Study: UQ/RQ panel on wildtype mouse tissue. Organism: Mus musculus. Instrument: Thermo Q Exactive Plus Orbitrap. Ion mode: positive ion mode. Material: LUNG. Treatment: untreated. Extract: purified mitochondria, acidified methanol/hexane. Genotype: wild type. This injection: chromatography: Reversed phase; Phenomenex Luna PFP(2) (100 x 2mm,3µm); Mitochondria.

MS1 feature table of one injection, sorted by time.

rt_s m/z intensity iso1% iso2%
414 886.700 1.4e4 - -
414 757.466 1.4e4 - -
414 730.562 2.5e4 - -
414 619.436 1.8e4 - -
414 956.855 1.4e4 - -
415 642.506 3.5e4 - -
415 746.559 1.8e4 - -
415 635.463 3.4e4 - -
415 686.543 2.9e4 - -
415 649.446 2.2e4 - -
415 940.717 1.9e4 - -
416 602.524 2.7e4 - -
416 904.849 2.3e4 - -
416 648.471 1.6e4 - -
416 777.581 1.6e4 - -
416 966.721 1.5e4 - -
416 819.595 1.4e4 - -
416 692.494 1.3e4 - -
417 700.556 2.1e4 - -
417 631.627 1.9e4 - -
417 751.528 1.9e4 - -
417 650.639 1.3e4 - -
417 899.746 2.0e4 - -
417 863.616 1.9e4 57 -
417 721.504 1.3e4 - -
418 673.520 1.6e4 - -
418 837.241 1.4e4 - -
418 920.718 1.4e4 - -
419 940.702 1.7e4 - -
419 878.816 1.7e4 - -
420 649.441 2.3e4 - -
420 767.534 1.9e4 - -
420 673.535 1.8e4 - -
421 911.685 5.3e4 66 -
421 854.587 1.7e4 38 -
421 930.869 1.5e4 - -
421 757.467 1.4e4 - -
422 851.793 3.3e4 - -
422 957.792 2.6e4 - -
424 885.681 2.8e4 - -
424 913.688 2.5e4 - -
424 656.524 1.9e4 - -
424 666.463 1.7e4 - -
424 713.438 1.7e4 - -
425 954.836 1.5e4 - -
425 618.629 2.0e4 - -
426 927.842 2.7e4 57 -
426 611.615 2.4e4 - -
426 788.609 2.1e4 53 -
426 974.758 2.0e4 - -
426 924.768 1.9e4 - -
426 886.680 1.7e4 - -
426 767.523 1.6e4 - -
426 791.553 1.6e4 - -
426 605.529 1.6e4 - -
427 714.645 4.9e4 54 -
427 686.420 3.7e4 - -
427 698.658 3.4e4 - -
427 952.848 2.6e4 87 -
427 710.509 2.3e4 - -
427 920.704 2.3e4 - -
427 702.536 2.3e4 - -
427 867.684 1.9e4 - -
427 776.585 1.7e4 - -
427 811.562 1.7e4 - -
427 750.524 2.3e4 - -
428 693.468 2.0e4 - -
428 659.516 1.6e4 - -
428 814.644 1.5e4 - -
428 958.787 1.4e4 - -
428 719.544 1.3e4 - -
428 902.840 2.2e4 - -
429 973.760 2.4e4 - -
429 727.462 1.8e4 - -
429 898.752 1.8e4 - -
429 726.452 1.7e4 - -
429 721.496 1.7e4 - -
430 601.462 1.9e4 - -
430 650.644 1.5e4 - -
430 674.507 1.4e4 - -
430 880.640 3.9e4 - -
430 793.594 1.8e4 - -
431 880.607 3.8e4 51 -
431 776.789 3.1e4 54 -
431 781.746 2.9e4 54 -
432 919.737 3.4e4 71 -
432 710.665 1.7e4 - -
432 643.519 1.6e4 - -
432 656.526 1.6e4 - -
432 610.612 4.5e4 - -
432 702.518 2.5e4 - -
432 920.716 2.2e4 - -
432 898.760 1.8e4 - -
432 858.664 1.6e4 67 -
432 843.695 1.6e4 - -
433 914.831 3.0e4 65 -
433 935.724 2.9e4 63 -
433 661.506 2.3e4 - -
433 682.482 1.9e4 - -
433 804.824 1.7e4 - -
433 764.560 1.4e4 - -
433 907.644 1.4e4 - -
433 717.554 1.6e4 - -
433 652.640 1.4e4 - -
434 951.692 1.9e4 - -
434 648.464 1.3e4 - -
435 951.706 2.1e4 56 51
435 916.845 1.8e4 - -
435 645.502 2.0e4 - -
436 858.686 2.1e4 - -
437 793.597 1.9e4 - -
438 864.799 2.4e4 - -
438 925.685 1.5e4 - -
438 841.731 4.1e4 51 -
438 682.485 2.1e4 - -
438 673.527 1.6e4 - -
438 721.491 1.3e4 - -
439 836.773 3.6e4 66 22
439 638.615 2.7e4 - -
439 726.456 1.8e4 - -
439 857.694 3.1e4 - -
439 669.426 3.1e4 - -
439 879.595 2.1e4 - -
439 886.710 1.9e4 - -
439 605.420 1.8e4 - -
439 749.543 1.8e4 - -
439 629.503 1.7e4 - -
439 751.528 1.6e4 - -
439 945.723 1.5e4 - -
439 619.429 1.5e4 - -
440 617.469 1.8e4 - -
440 791.547 1.5e4 - -
440 666.471 1.4e4 - -
441 648.475 1.7e4 - -
441 881.785 1.7e4 - -
442 858.669 2.0e4 - -
442 762.559 1.7e4 - -
442 871.725 1.6e4 - -
443 790.586 1.7e4 - -
443 880.621 1.5e4 - -
443 894.706 2.3e4 - -
443 673.535 1.8e4 - -
443 643.523 1.8e4 - -
444 792.586 2.4e4 - -
444 793.601 1.6e4 - -
444 837.587 1.4e4 - -
445 920.701 2.1e4 - -
445 911.689 1.7e4 - -
445 724.515 1.5e4 - -
446 967.714 1.9e4 - -
446 751.522 1.8e4 - -
447 793.582 1.3e4 - -
448 992.747 2.5e4 - -
448 626.668 3.1e4 54 -
448 835.579 2.1e4 - -
449 965.727 4.4e4 - -
449 967.733 3.0e4 51 -
449 748.551 2.4e4 - -
449 975.765 2.2e4 51 -
449 885.681 2.1e4 - -
449 775.579 2.0e4 - -
449 776.576 1.9e4 - -
449 991.741 1.6e4 - -
449 707.487 1.5e4 - -
449 645.504 2.3e4 - -
449 702.525 2.0e4 - -
450 677.476 2.4e4 - -
450 633.646 1.7e4 - -
450 619.425 1.6e4 - -
450 993.746 1.5e4 - -
451 721.500 1.8e4 - -
451 659.519 1.7e4 - -
451 774.588 1.8e4 - -
451 651.449 1.5e4 - -
451 777.578 1.4e4 - -
452 966.733 4.7e4 - -
452 884.788 2.5e4 - -
452 633.460 1.3e4 - -
453 939.713 4.7e4 - -
453 941.714 3.0e4 52 -
453 792.577 1.9e4 - -
453 777.591 1.5e4 - -
453 906.842 1.4e4 - -
454 832.635 1.7e4 - -
454 649.437 1.9e4 - -
454 611.616 1.7e4 - -
455 879.813 2.7e4 - -
455 702.535 2.6e4 - -
455 633.638 1.7e4 - -
455 836.587 1.5e4 - -
455 820.602 1.4e4 - -
455 747.536 1.3e4 - -
456 920.704 1.9e4 - -
456 928.833 1.5e4 - -
456 692.490 1.3e4 - -
457 746.565 2.0e4 - -
457 811.556 1.5e4 - -
457 693.459 1.4e4 - -
457 767.530 1.9e4 - -
457 776.583 1.9e4 - -
457 819.599 1.7e4 - -
458 879.830 2.8e4 - -
458 753.512 2.4e4 - -
458 792.593 2.1e4 80 -
458 705.514 1.7e4 - -
458 880.624 1.5e4 - -
458 612.505 1.5e4 - -
459 914.706 2.3e4 - -
459 702.413 2.1e4 - -
459 774.584 1.9e4 - -
459 967.703 1.8e4 - -
459 656.533 1.7e4 - -
459 777.581 1.7e4 - -
459 918.704 1.4e4 - -
459 940.716 3.6e4 - -
459 732.555 2.8e4 - -
459 791.551 1.8e4 - -
460 666.466 2.1e4 - -
460 702.524 2.0e4 52 -
460 614.486 2.9e4 - -
460 900.745 2.5e4 - -
460 730.430 2.1e4 - -
460 797.544 1.5e4 - -
461 935.704 1.9e4 - -
461 774.573 1.8e4 - -
461 868.690 1.7e4 - -
462 913.702 4.5e4 45 54
462 911.701 2.4e4 - -
462 835.579 2.4e4 - -
462 920.704 2.3e4 - -
462 710.510 2.2e4 - -
462 894.711 2.0e4 - -
462 937.714 1.9e4 - -
462 605.419 1.9e4 - -
462 943.712 1.5e4 59 -
462 945.730 1.4e4 95 66
462 818.606 1.4e4 - -
462 674.506 1.5e4 - -
463 832.645 1.6e4 - -
463 811.560 1.5e4 - -
464 673.527 1.8e4 - -
465 659.516 1.6e4 - -
465 677.488 1.3e4 - -
466 774.586 1.7e4 - -
466 643.518 1.6e4 - -
467 601.468 2.1e4 - -
467 689.534 1.8e4 - -
468 899.747 2.9e4 - -
468 726.454 1.9e4 - -
468 814.642 1.9e4 - -
468 693.456 1.6e4 - -
468 892.679 1.6e4 - -
468 693.470 1.5e4 - -
468 891.673 1.4e4 - -
469 730.560 2.5e4 - -
469 639.613 2.1e4 - -
469 886.701 1.5e4 88 -
469 884.687 1.4e4 - -
470 911.709 2.4e4 - -
470 611.615 2.1e4 - -
470 792.584 2.1e4 - -
470 939.723 2.0e4 - -
471 686.419 3.3e4 - -
471 682.484 2.0e4 - -
472 937.736 2.6e4 - -
472 922.741 2.4e4 - -
472 939.736 2.1e4 - -
472 925.752 1.6e4 - -
472 907.633 1.6e4 - -
472 868.697 1.5e4 - -
472 659.514 1.4e4 - -
473 719.551 1.6e4 - -
473 744.581 1.7e4 - -
474 911.727 3.4e4 - -
474 751.530 1.6e4 - -
475 916.847 2.4e4 - -
475 601.475 2.0e4 - -
476 776.578 1.8e4 - -
476 863.616 1.8e4 - -
476 643.522 1.7e4 - -
476 854.591 1.5e4 - -
476 858.670 1.4e4 - -
476 648.466 1.4e4 - -
476 911.734 4.1e4 - -
476 669.624 3.8e4 - -
476 937.747 2.7e4 - -
476 689.527 2.0e4 - -
476 746.561 1.7e4 - -
476 883.684 1.4e4 - -
477 890.820 4.4e4 58 -
477 918.862 1.6e4 - -
478 638.603 5.0e4 47 -
478 640.592 4.0e4 - -
478 880.619 1.9e4 - -
478 886.713 1.6e4 - -
478 624.603 1.6e4 31 -
478 917.861 1.6e4 - -
478 682.632 1.4e4 54 -
478 605.419 1.7e4 - -
479 690.527 1.8e4 - -
480 895.739 4.8e4 - -
480 641.593 1.8e4 - -
480 659.507 1.4e4 - -
480 885.716 2.3e4 - -
480 664.632 1.4e4 49 -
480 892.848 1.8e4 - -
480 673.523 1.6e4 - -
480 867.691 1.6e4 - -
481 667.644 2.7e4 - -
481 896.737 3.5e4 - -
481 792.586 2.4e4 - -
481 909.687 2.1e4 - -
481 835.575 1.8e4 - -
481 938.754 1.7e4 - -
481 910.702 1.4e4 - -
481 945.722 1.4e4 - -
481 912.740 2.7e4 - -
481 649.441 2.0e4 - -
481 690.530 1.8e4 - -
481 605.410 1.4e4 - -
481 666.639 5.3e4 - -
481 879.621 3.0e4 - -
481 894.704 2.3e4 - -
481 913.728 2.1e4 - -
481 746.557 1.7e4 63 -
481 907.650 1.6e4 - -
481 733.545 1.4e4 - -
481 886.719 1.9e4 - -
481 689.526 1.6e4 - -
481 693.468 1.6e4 - -
481 751.524 1.6e4 - -
481 619.428 1.6e4 - -
481 851.791 1.3e4 - -
481 730.557 2.1e4 - -
481 881.786 1.7e4 - -
482 673.534 1.5e4 - -
482 686.544 2.4e4 - -
482 835.588 1.5e4 - -
482 916.849 1.5e4 - -
482 762.558 1.5e4 - -
482 794.611 1.3e4 - -
483 819.598 1.4e4 - -
483 896.722 3.8e4 - -
483 918.697 1.3e4 - -
483 710.505 1.9e4 - -
483 872.739 1.5e4 - -
483 638.615 3.6e4 - -
483 835.576 2.0e4 - -
483 605.412 1.6e4 - -
483 864.803 2.6e4 - -
484 682.486 2.1e4 - -
484 727.464 1.8e4 - -
484 645.509 1.7e4 - -
484 930.853 1.7e4 - -
484 656.524 1.7e4 - -
484 870.746 2.1e4 - -
484 793.602 2.1e4 - -
484 937.722 1.9e4 - -
484 659.515 1.5e4 - -
484 705.508 1.4e4 - -
484 883.680 1.4e4 - -
484 907.642 1.4e4 - -
484 643.519 1.9e4 - -
484 641.592 1.8e4 - -
484 910.691 1.6e4 - -
484 724.517 1.5e4 - -
484 811.564 1.4e4 - -
484 879.613 2.5e4 - -
484 865.818 1.6e4 37 -
485 702.534 2.4e4 - -
485 760.581 2.4e4 - -
485 730.564 2.0e4 - -
485 748.557 1.9e4 - -
485 605.419 1.8e4 - -
485 934.891 1.6e4 - -
485 935.716 1.6e4 - -
485 733.544 1.4e4 - -
485 912.724 2.3e4 - -
485 730.559 2.1e4 - -
485 870.744 2.0e4 - -
485 836.582 1.9e4 - -
485 832.636 1.7e4 - -
485 850.797 1.6e4 - -
485 721.497 1.4e4 - -
485 707.486 1.4e4 - -
485 835.582 1.7e4 - -
485 705.514 1.6e4 - -
485 774.586 1.8e4 - -
485 775.579 1.3e4 - -
486 727.469 1.7e4 - -
486 935.701 1.6e4 - -
486 673.535 1.6e4 - -
486 910.698 1.4e4 - -
486 927.718 1.4e4 - -
486 865.801 1.4e4 - -
486 893.699 3.9e4 - -
486 911.720 3.0e4 - -
486 924.762 2.3e4 - -
486 731.492 2.1e4 - -
486 913.714 2.0e4 - -
